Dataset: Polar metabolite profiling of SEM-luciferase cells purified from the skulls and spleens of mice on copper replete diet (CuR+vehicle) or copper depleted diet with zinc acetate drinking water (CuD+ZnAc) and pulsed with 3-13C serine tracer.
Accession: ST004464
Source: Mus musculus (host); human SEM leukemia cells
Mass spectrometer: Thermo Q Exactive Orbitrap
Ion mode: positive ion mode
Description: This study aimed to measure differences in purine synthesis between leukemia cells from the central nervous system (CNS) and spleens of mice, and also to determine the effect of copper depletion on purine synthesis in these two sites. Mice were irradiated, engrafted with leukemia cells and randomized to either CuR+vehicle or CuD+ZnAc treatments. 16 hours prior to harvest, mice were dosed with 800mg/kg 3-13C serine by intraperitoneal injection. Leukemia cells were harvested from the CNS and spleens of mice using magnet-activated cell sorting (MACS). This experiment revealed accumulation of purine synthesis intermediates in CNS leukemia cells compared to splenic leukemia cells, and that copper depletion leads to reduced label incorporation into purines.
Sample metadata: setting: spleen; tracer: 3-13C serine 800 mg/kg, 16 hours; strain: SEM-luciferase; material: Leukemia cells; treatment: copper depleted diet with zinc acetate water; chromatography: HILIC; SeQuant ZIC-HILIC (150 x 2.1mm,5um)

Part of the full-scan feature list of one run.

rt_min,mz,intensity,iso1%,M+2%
8.01,746.572,1.9e5,-,-
8.01,237.191,1.7e5,-,-
8.01,506.224,1.4e5,-,-
8.01,109.101,1.4e5,-,-
8.01,294.106,1.3e5,-,-
8.01,353.308,1.2e5,-,-
8.01,247.082,1.0e5,-,-
8.03,459.048,5.4e5,-,-
8.03,323.081,4.6e5,-,-
8.03,106.086,3.9e5,-,-
8.03,116.107,3.7e5,-,-
8.03,626.945,2.7e5,-,-
8.03,431.054,2.4e5,-,-
8.03,164.066,2.1e5,-,-
8.03,298.028,1.9e5,-,-
8.03,752.483,1.8e5,-,-
8.03,273.246,1.7e5,-,-
8.03,273.050,1.7e5,-,-
8.03,418.995,1.6e5,-,-
8.03,116.143,1.5e5,-,-
8.03,114.110,1.4e5,-,-
8.03,789.588,1.2e5,-,-
8.05,219.992,4.7e5,-,-
8.05,236.973,3.7e5,-,-
8.05,405.078,3.0e5,-,-
8.05,250.045,2.8e5,-,-
8.05,132.101,2.4e5,-,-
8.05,681.450,2.1e5,-,-
8.05,373.036,1.8e5,-,-
8.05,475.019,1.7e5,-,-
8.05,317.034,1.7e5,-,-
8.05,813.653,1.5e5,-,-
8.05,222.109,1.4e5,-,-
8.05,480.086,1.3e5,-,-
8.05,686.065,1.3e5,-,-
8.05,255.201,1.3e5,-,-
8.05,198.075,1.2e5,-,-
8.05,233.042,1.2e5,-,-
8.05,256.169,1.1e5,-,-
8.05,85.076,1.1e5,-,-
